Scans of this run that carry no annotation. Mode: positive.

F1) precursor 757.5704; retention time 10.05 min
mass/charge = 124.999, 184.075, 333.131, 431.252, 432.238, 473.251, 515.395, 544.356, 572.257, 645.450, 646.459, 691.507, 755.557, 757.572
Height = 3, 7, 2, 3, 2, 2, 9, 3, 2, 8, 5, 5, 2, 100

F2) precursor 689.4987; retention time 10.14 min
mass/charge = 269.071, 337.106, 405.205, 465.253, 468.019, 577.366, 578.364, 579.387, 580.398, 602.014, 635.455, 686.154, 686.478, 689.497
Height = 10, 13, 10, 15, 8, 41, 11, 24, 17, 10, 9, 10, 13, 100

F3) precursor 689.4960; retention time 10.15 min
mass/charge = 162.105, 176.160, 197.059, 262.916, 337.143, 465.245, 523.364, 578.377, 579.387, 644.619, 666.763, 668.735, 686.464, 689.492
Height = 20, 11, 11, 12, 12, 25, 11, 15, 42, 13, 16, 12, 15, 100

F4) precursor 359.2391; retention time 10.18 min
mass/charge = 173.023, 223.078, 227.754, 249.112, 289.107, 293.965, 359.243
Height = 11, 17, 8, 12, 7, 15, 100

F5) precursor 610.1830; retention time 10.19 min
mass/charge = 147.062, 149.044, 167.055, 221.083, 225.043, 239.097, 266.997, 281.053, 285.009, 299.061, 355.071, 356.073, 400.981, 418.991
Height = 14, 25, 18, 30, 13, 40, 27, 25, 35, 33, 100, 17, 17, 12

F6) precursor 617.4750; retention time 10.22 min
mass/charge = 182.867, 187.029, 200.977, 287.190, 300.162, 320.064, 385.186, 457.990, 477.990, 504.333, 505.358, 540.003, 614.750, 617.476
Height = 13, 12, 11, 10, 13, 13, 11, 14, 15, 10, 18, 15, 14, 100

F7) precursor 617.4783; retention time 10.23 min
mass/charge = 261.142, 382.981, 393.984, 411.979, 455.985, 475.997, 477.987, 505.351, 507.355, 539.994, 558.027, 614.557, 614.745, 617.472
Height = 12, 9, 16, 9, 11, 11, 21, 10, 20, 28, 11, 10, 12, 100

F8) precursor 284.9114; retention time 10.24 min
mass/charge = 115.962, 116.971, 134.979, 192.871, 210.906, 215.889, 216.891, 217.886, 220.877, 222.868, 230.864, 233.897, 243.882, 251.907
Height = 36, 42, 14, 28, 15, 23, 22, 15, 26, 21, 100, 17, 16, 17

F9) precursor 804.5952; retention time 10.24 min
mass/charge = 137.128, 211.901, 247.097, 310.254, 409.205, 417.248, 446.248, 500.982, 605.459, 639.509, 692.482, 693.464, 800.533, 804.596
Height = 12, 10, 11, 12, 11, 10, 9, 9, 8, 8, 25, 14, 8, 100

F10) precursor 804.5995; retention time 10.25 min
mass/charge = 194.157, 217.106, 259.204, 311.240, 361.236, 420.768, 421.235, 551.183, 563.316, 587.095, 631.461, 637.230, 694.458, 760.404
Height = 66, 64, 62, 100, 66, 65, 62, 87, 80, 58, 71, 80, 70, 74

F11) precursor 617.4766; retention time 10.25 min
mass/charge = 133.971, 138.077, 227.953, 246.917, 371.951, 393.969, 413.992, 450.999, 505.354, 507.365, 540.004, 594.400, 615.421, 617.475
Height = 15, 15, 14, 21, 17, 29, 25, 15, 40, 16, 29, 15, 23, 100

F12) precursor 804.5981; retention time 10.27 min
mass/charge = 179.124, 216.087, 230.996, 247.099, 309.108, 409.172, 421.165, 648.485, 682.923, 686.120, 693.491, 744.878, 802.067, 804.592
Height = 6, 8, 6, 6, 7, 6, 6, 8, 6, 6, 11, 11, 6, 100

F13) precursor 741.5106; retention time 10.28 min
mass/charge = 168.096, 218.130, 227.065, 313.018, 347.035, 362.984, 408.315, 411.157, 471.355, 650.185, 738.257, 739.375, 739.509, 741.504
Height = 17, 13, 17, 17, 15, 13, 20, 13, 15, 16, 13, 14, 26, 100

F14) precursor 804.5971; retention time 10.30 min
mass/charge = 165.050, 263.049, 284.121, 364.230, 477.363, 520.327, 545.587, 604.376, 604.476, 605.436, 693.447, 762.543, 801.670, 804.600
Height = 12, 12, 11, 19, 12, 11, 13, 12, 11, 14, 10, 11, 12, 100

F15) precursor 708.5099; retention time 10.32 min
mass/charge = 133.088, 439.189, 439.214, 440.197, 495.266, 496.268, 551.325, 552.331, 607.386, 608.393, 609.385, 663.451, 664.467, 665.459
Height = 4, 9, 9, 5, 100, 27, 84, 36, 51, 30, 10, 49, 15, 7

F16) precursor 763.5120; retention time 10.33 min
mass/charge = 101.071, 164.010, 172.120, 184.074, 219.176, 251.176, 267.131, 269.175, 381.180, 627.017, 627.546, 648.299, 723.510, 763.501
Height = 100, 13, 14, 12, 10, 12, 11, 12, 14, 12, 14, 14, 11, 11

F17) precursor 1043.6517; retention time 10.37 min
mass/charge = 691.420, 691.932, 692.303, 692.414, 692.930, 693.425, 693.916, 694.436, 712.935, 1022.639, 1023.142, 1023.643, 1024.145, 1025.184
Height = 83, 93, 9, 100, 34, 31, 14, 7, 10, 18, 26, 18, 14, 8

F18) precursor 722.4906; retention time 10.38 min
mass/charge = 439.203, 495.264, 496.267, 551.327, 552.331, 607.389, 608.396, 663.454, 664.454, 685.435, 686.438
Height = 4, 19, 6, 15, 5, 12, 6, 7, 3, 100, 6

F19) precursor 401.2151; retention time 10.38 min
mass/charge = 115.962, 147.115, 186.963, 258.060, 278.968, 319.979, 330.990, 352.679, 353.181, 353.672, 354.183, 354.676, 358.982, 373.195
Height = 10, 14, 9, 10, 10, 10, 10, 100, 48, 27, 10, 14, 9, 9

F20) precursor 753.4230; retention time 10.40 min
mass/charge = 147.998, 387.151, 402.727, 410.653, 439.206, 495.400, 589.407, 592.390, 592.962, 607.405, 673.500, 685.436, 686.445, 687.432
Height = 6, 6, 7, 9, 8, 9, 8, 7, 10, 8, 6, 100, 26, 17

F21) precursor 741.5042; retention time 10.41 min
mass/charge = 180.069, 219.195, 246.121, 303.151, 304.049, 330.125, 391.167, 482.383, 577.504, 685.427, 686.386, 686.428, 738.519, 741.505
Height = 9, 6, 8, 6, 6, 6, 8, 7, 9, 23, 6, 7, 9, 100

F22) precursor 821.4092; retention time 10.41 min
mass/charge = 161.122, 174.092, 175.131, 184.072, 204.984, 219.176, 256.121, 280.161, 308.157, 312.153, 685.440, 686.429, 818.585, 818.658
Height = 19, 13, 14, 16, 13, 16, 17, 13, 12, 13, 100, 60, 15, 25

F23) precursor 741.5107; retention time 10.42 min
mass/charge = 123.109, 195.006, 242.126, 276.156, 301.171, 318.166, 323.152, 367.206, 412.274, 609.967, 685.436, 737.508, 738.831, 741.505
Height = 4, 5, 5, 5, 4, 4, 4, 4, 4, 4, 12, 7, 5, 100

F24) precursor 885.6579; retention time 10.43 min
mass/charge = 217.106, 225.143, 282.137, 319.055, 327.306, 445.221, 481.184, 593.284, 595.304, 607.240, 609.281, 637.429, 881.562, 885.652
Height = 15, 11, 10, 9, 13, 12, 12, 27, 11, 9, 10, 12, 11, 100

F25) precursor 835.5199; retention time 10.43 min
mass/charge = 147.075, 167.055, 171.113, 172.129, 173.078, 190.969, 283.171, 335.988, 340.202, 373.106, 685.409, 686.423, 722.482, 746.314
Height = 7, 7, 7, 8, 100, 7, 6, 11, 8, 7, 12, 7, 7, 9

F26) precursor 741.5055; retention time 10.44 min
mass/charge = 149.130, 158.961, 214.993, 253.141, 355.066, 364.313, 461.195, 576.551, 633.162, 681.278, 684.525, 737.486, 739.572, 741.510
Height = 8, 6, 4, 5, 5, 4, 4, 6, 5, 6, 5, 6, 6, 100

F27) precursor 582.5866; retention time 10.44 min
mass/charge = 143.959, 163.110, 250.010, 281.293, 282.280, 283.282, 299.304, 300.304, 310.309, 348.988, 415.100, 499.131, 537.541, 539.565
Height = 6, 6, 5, 21, 100, 18, 26, 5, 5, 6, 7, 6, 6, 6

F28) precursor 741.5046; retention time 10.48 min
mass/charge = 162.048, 191.179, 194.998, 219.172, 407.296, 417.053, 489.246, 489.479, 491.024, 534.439, 583.159, 685.444, 738.500, 741.511
Height = 2, 3, 2, 2, 2, 2, 2, 2, 2, 2, 2, 4, 2, 100

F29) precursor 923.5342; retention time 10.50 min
mass/charge = 177.085, 222.879, 255.189, 300.997, 337.135, 468.974, 481.259, 569.213, 570.211, 570.282, 645.232, 760.527, 920.650, 923.546
Height = 9, 8, 11, 11, 8, 8, 8, 100, 30, 9, 69, 16, 16, 17

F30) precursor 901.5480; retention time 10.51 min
mass/charge = 209.907, 549.217, 563.223, 564.240, 579.266, 622.239, 623.252, 624.253, 663.339, 719.441, 753.278, 781.953, 839.417, 844.607
Height = 12, 17, 30, 12, 10, 35, 100, 44, 11, 13, 11, 11, 14, 11

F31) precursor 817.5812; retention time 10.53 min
mass/charge = 110.081, 154.099, 256.958, 392.285, 481.210, 516.843, 685.421, 705.458, 707.492, 761.818, 814.568, 815.030, 815.081, 817.579
Height = 34, 24, 37, 23, 35, 32, 24, 91, 23, 25, 67, 61, 71, 100

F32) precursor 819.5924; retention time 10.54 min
mass/charge = 158.968, 222.079, 225.107, 271.257, 336.979, 519.191, 539.416, 685.439, 705.457, 707.467, 741.579, 816.641, 817.585, 819.593
Height = 9, 10, 9, 11, 9, 12, 10, 15, 16, 24, 12, 12, 58, 100

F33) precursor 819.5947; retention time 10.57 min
mass/charge = 324.156, 335.278, 401.013, 419.224, 595.341, 654.439, 685.430, 707.385, 707.484, 755.115, 761.492, 815.531, 817.583, 819.593
Height = 8, 7, 7, 8, 6, 8, 8, 6, 15, 6, 9, 7, 35, 100

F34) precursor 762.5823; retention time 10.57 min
mass/charge = 98.094, 101.065, 184.074, 226.956, 393.274, 408.208, 464.233, 519.318, 604.451, 607.464, 634.983, 652.437, 685.419, 762.588
Height = 16, 12, 16, 11, 12, 16, 13, 15, 28, 18, 12, 13, 12, 100

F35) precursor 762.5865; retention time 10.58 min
mass/charge = 100.886, 101.068, 176.061, 184.070, 234.147, 280.152, 290.213, 346.270, 446.327, 492.330, 494.386, 606.467, 700.629, 762.592
Height = 17, 18, 17, 22, 15, 20, 17, 15, 18, 37, 20, 31, 16, 100

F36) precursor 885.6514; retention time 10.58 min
mass/charge = 212.028, 217.099, 295.132, 315.146, 349.212, 431.222, 548.237, 582.976, 663.430, 706.628, 815.025, 819.613, 820.592, 885.647
Height = 10, 7, 8, 8, 7, 8, 9, 7, 7, 10, 7, 10, 8, 100

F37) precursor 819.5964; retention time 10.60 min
mass/charge = 184.891, 269.224, 385.223, 415.923, 434.008, 445.019, 521.300, 601.534, 692.308, 708.461, 756.491, 817.038, 817.568, 819.591
Height = 11, 10, 6, 6, 6, 7, 6, 8, 8, 14, 5, 5, 11, 100

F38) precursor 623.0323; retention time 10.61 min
mass/charge = 351.955, 353.970, 393.968, 413.976, 415.972, 455.988, 457.990, 475.993, 477.983, 478.988, 540.004, 541.010, 558.018, 623.029
Height = 11, 9, 10, 25, 17, 17, 14, 20, 40, 13, 92, 10, 29, 100

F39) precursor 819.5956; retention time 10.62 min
mass/charge = 154.116, 158.969, 169.080, 242.881, 279.133, 343.127, 418.260, 515.427, 553.992, 632.974, 686.447, 816.048, 817.601, 819.595
Height = 10, 10, 7, 11, 8, 9, 7, 7, 10, 9, 8, 9, 13, 100

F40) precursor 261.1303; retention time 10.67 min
mass/charge = 95.051, 123.041, 152.982, 172.996, 175.997, 214.092, 218.129, 261.130
Height = 9, 17, 12, 14, 10, 8, 10, 100

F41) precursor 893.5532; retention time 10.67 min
mass/charge = 133.985, 282.974, 538.229, 539.234, 539.384, 540.243, 541.245, 567.050, 583.210, 614.224, 615.259, 616.250, 840.766, 893.549
Height = 4, 4, 4, 100, 4, 35, 7, 4, 4, 4, 38, 14, 4, 25

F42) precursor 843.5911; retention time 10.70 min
mass/charge = 145.083, 155.112, 174.943, 298.278, 329.120, 409.220, 528.401, 627.113, 667.067, 737.589, 764.918, 825.353, 840.897, 843.595
Height = 19, 21, 12, 27, 16, 13, 13, 14, 14, 12, 13, 12, 29, 100

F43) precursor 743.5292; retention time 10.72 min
mass/charge = 170.086, 309.157, 347.261, 408.311, 433.220, 461.206, 503.225, 624.485, 676.599, 686.412, 698.977, 741.514, 741.874, 743.531
Height = 14, 18, 11, 14, 13, 17, 15, 12, 14, 12, 20, 100, 12, 63

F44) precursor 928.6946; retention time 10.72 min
mass/charge = 263.010, 267.248, 570.227, 592.169, 648.195, 649.230, 653.245, 726.163, 758.503, 925.435, 925.551, 926.658, 926.692, 928.689
Height = 11, 14, 13, 21, 12, 10, 11, 14, 13, 11, 13, 10, 13, 100

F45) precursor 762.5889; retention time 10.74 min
mass/charge = 288.136, 306.134, 362.198, 419.262, 494.353, 504.404, 538.338, 539.326, 604.458, 605.467, 606.464, 650.470, 651.470, 762.591
Height = 11, 9, 10, 10, 14, 23, 18, 10, 11, 9, 17, 58, 9, 100

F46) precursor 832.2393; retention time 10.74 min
mass/charge = 117.959, 149.046, 221.086, 222.084, 227.025, 239.092, 263.237, 282.055, 300.060, 355.071, 356.074, 357.075, 415.034, 721.490
Height = 18, 25, 26, 23, 18, 49, 18, 26, 23, 100, 48, 27, 19, 18

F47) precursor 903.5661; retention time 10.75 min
mass/charge = 283.126, 326.945, 434.893, 519.230, 520.247, 606.278, 608.254, 623.253, 624.251, 627.250, 899.440, 900.822, 901.598, 903.557
Height = 17, 12, 16, 22, 28, 27, 17, 35, 20, 15, 13, 17, 17, 100

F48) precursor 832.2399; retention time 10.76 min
mass/charge = 149.044, 149.062, 239.103, 265.071, 267.056, 281.054, 282.052, 300.067, 341.017, 355.072, 356.065, 357.060, 418.998, 503.109
Height = 62, 40, 42, 43, 33, 58, 39, 42, 33, 100, 76, 37, 41, 39

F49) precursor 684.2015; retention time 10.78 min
mass/charge = 149.046, 167.055, 221.083, 225.042, 239.089, 266.996, 285.011, 341.018, 343.011, 355.067, 359.027, 429.087, 430.094, 431.085
Height = 47, 52, 58, 32, 30, 33, 38, 100, 42, 48, 97, 69, 40, 35

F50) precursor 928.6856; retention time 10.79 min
mass/charge = 323.088, 362.159, 461.397, 539.240, 562.963, 627.272, 628.268, 764.022, 860.999, 893.853, 907.535, 925.542, 926.657, 928.680
Height = 10, 12, 9, 11, 10, 14, 11, 8, 9, 9, 10, 20, 21, 100

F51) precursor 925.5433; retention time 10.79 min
mass/charge = 149.056, 290.300, 313.120, 321.065, 467.346, 527.190, 543.232, 569.216, 602.060, 628.271, 747.366, 757.521, 908.550, 925.539
Height = 41, 35, 39, 39, 35, 64, 44, 37, 33, 100, 38, 34, 41, 73

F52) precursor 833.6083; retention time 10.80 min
mass/charge = 193.088, 221.085, 239.091, 249.081, 267.078, 285.095, 299.061, 341.016, 355.066, 356.068, 357.070, 359.029, 831.601, 833.604
Height = 16, 32, 16, 17, 43, 16, 18, 19, 44, 19, 17, 15, 40, 100

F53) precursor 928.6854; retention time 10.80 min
mass/charge = 271.144, 284.087, 290.314, 522.582, 527.198, 542.225, 544.231, 628.272, 685.424, 868.666, 869.679, 911.534, 926.539, 928.679
Height = 8, 9, 9, 11, 10, 15, 9, 19, 9, 28, 10, 10, 14, 100

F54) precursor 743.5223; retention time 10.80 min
mass/charge = 114.053, 191.029, 299.146, 332.193, 336.005, 467.285, 519.327, 537.343, 611.042, 633.433, 673.238, 703.023, 740.066, 743.526
Height = 11, 10, 11, 9, 9, 9, 11, 10, 11, 12, 11, 9, 10, 100

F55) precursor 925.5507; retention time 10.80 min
mass/charge = 131.030, 470.957, 538.235, 540.252, 566.224, 575.467, 598.240, 606.250, 628.353, 645.207, 776.667, 866.652, 868.672, 908.530
Height = 61, 65, 61, 69, 62, 64, 62, 78, 64, 70, 60, 100, 73, 63

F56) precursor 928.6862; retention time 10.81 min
mass/charge = 293.178, 362.162, 447.114, 542.224, 629.282, 648.229, 869.688, 870.666, 907.538, 909.529, 925.539, 926.682, 926.784, 928.685
Height = 10, 18, 10, 25, 29, 11, 10, 13, 13, 10, 17, 33, 14, 100

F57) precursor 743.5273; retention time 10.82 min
mass/charge = 132.100, 219.173, 337.236, 441.013, 469.210, 603.506, 611.391, 675.448, 676.589, 678.338, 688.148, 705.020, 741.511, 743.527
Height = 16, 12, 14, 8, 10, 12, 9, 10, 10, 9, 16, 14, 24, 100

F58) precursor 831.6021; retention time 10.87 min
mass/charge = 149.037, 221.080, 240.089, 247.055, 265.059, 267.085, 285.096, 355.073, 359.030, 460.226, 503.430, 520.360, 549.224, 719.486
Height = 24, 100, 29, 44, 47, 77, 42, 48, 47, 24, 24, 24, 24, 24

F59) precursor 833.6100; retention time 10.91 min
mass/charge = 117.956, 265.072, 267.082, 268.084, 283.101, 285.092, 286.101, 415.026, 661.476, 724.542, 771.577, 773.592, 831.612, 833.603
Height = 9, 8, 27, 14, 9, 24, 10, 9, 11, 9, 9, 10, 24, 100

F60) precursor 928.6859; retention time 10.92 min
mass/charge = 224.062, 255.138, 346.259, 450.358, 543.249, 598.258, 635.518, 651.255, 683.281, 754.447, 799.605, 925.556, 926.652, 928.688
Height = 14, 17, 16, 17, 12, 15, 15, 17, 23, 12, 19, 20, 39, 100

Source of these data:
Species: Trachymyrmex septentrionalis fungus garden (with Leucoagaricus fungus)
Acquired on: maXis
Sample: extract: dichloromethane-methanol 2:1; material: fungus garden; health: healthy; method: UPLC C18 reversed phase, maXis Q-TOF, ESI positive; latitude and longitude as deposited: 30.34 N, 84.25 W; setting: Florida (colony collection site)
Title: Fungus-growing T. septentrionalis Gardens Extracts LC-MS/MS
Accession: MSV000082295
